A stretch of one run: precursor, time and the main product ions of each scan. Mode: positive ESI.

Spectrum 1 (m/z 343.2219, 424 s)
58.9989[47]
81.9658[48]
87.0450[105]
90.9773[275]
107.9679[122]
148.9842[53]
299.1989[113]
308.1043[61]
343.2214[999]

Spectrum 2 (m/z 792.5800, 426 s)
57.0705[32]
60.0813[23]
69.0706[26]
71.0861[25]
73.0291[35]
81.0704[28]
86.0964[326]
87.1005[28]
93.0709[26]
95.0859[41]
125.0007[43]
127.1624[21]
146.9818[360]
184.0734[999]
185.0789[78]
552.2017[26]
611.4711[31]

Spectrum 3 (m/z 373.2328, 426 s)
90.9765[999]
98.9400[31]
119.0749[29]
218.8546[35]
239.8179[37]
327.2260[799]
328.2352[200]

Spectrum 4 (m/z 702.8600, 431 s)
76.9234[31]
79.8751[31]
83.9137[33]
86.0967[40]
90.9766[803]
126.9969[32]
158.9659[586]
184.0733[799]
185.0777[40]
226.9510[999]
245.2860[41]
279.7609[36]
294.9415[45]
320.3521[44]
362.9319[70]
438.7873[42]
629.2177[39]
648.9049[41]

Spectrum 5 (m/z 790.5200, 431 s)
86.0964[202]
125.0013[41]
146.9819[120]
184.0733[999]
185.0765[108]
186.0793[21]

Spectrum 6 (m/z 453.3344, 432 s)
69.0451[25]
90.9773[46]
120.8880[29]
187.0365[999]
188.0429[114]
413.2686[42]
453.3339[205]

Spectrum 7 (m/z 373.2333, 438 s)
51.9126[32]
90.9766[999]
170.9652[49]
237.0363[46]
327.2266[852]
328.2311[302]
373.2377[200]

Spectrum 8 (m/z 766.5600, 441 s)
57.0706[21]
67.0549[26]
69.0705[39]
79.0548[21]
83.0863[29]
86.0964[264]
95.0861[27]
109.1021[21]
125.0011[21]
146.9818[274]
184.0733[999]
226.9528[22]
490.5876[20]
707.5020[24]

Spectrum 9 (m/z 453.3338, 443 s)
77.9199[34]
90.9772[66]
103.9686[25]
187.0366[999]
188.0429[122]
408.1540[33]
413.2719[59]
453.3345[291]

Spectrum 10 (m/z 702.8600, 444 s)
83.9310[27]
85.0858[26]
86.0971[49]
88.8940[27]
90.9766[351]
158.9662[541]
184.0733[999]
185.0793[62]
214.9252[30]
226.9512[731]
294.9424[61]
347.3900[36]
362.9309[61]
376.2693[32]
401.4952[31]
473.3917[36]
504.9468[34]

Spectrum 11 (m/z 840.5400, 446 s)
86.0964[245]
125.0008[24]
146.9818[185]
184.0734[999]
185.0797[109]

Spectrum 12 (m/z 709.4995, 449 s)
75.0185[22]
90.9766[307]
103.0694[21]
105.9154[23]
199.8533[24]
427.4201[26]
515.7634[27]
641.5110[999]
642.5131[524]
643.5266[55]
658.6931[39]

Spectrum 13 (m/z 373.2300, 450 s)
56.9870[41]
87.0850[52]
90.9766[999]
142.0240[54]
215.7673[57]
327.2260[811]
328.2358[240]

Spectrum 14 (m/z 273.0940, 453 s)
71.8986[12]
82.0095[12]
87.0447[16]
90.9770[15]
117.8975[11]
128.0094[12]
216.8457[13]
223.7765[12]
273.0938[999]

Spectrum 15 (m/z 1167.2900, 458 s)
73.8973[44]
81.0706[41]
86.0964[708]
91.0547[43]
94.0715[37]
146.9817[999]
184.0733[655]
312.2227[49]
416.7119[47]
645.4904[78]
662.5593[58]

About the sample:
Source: Homo sapiens
Acquired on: Q Exactive
Preparation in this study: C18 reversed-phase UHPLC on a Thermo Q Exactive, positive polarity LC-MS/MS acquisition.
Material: blood plasma
Method: C18 RP-UHPLC, positive mode, Q Exactive
Dataset: ONR HumanStudy
Keywords: Sleep
MassIVE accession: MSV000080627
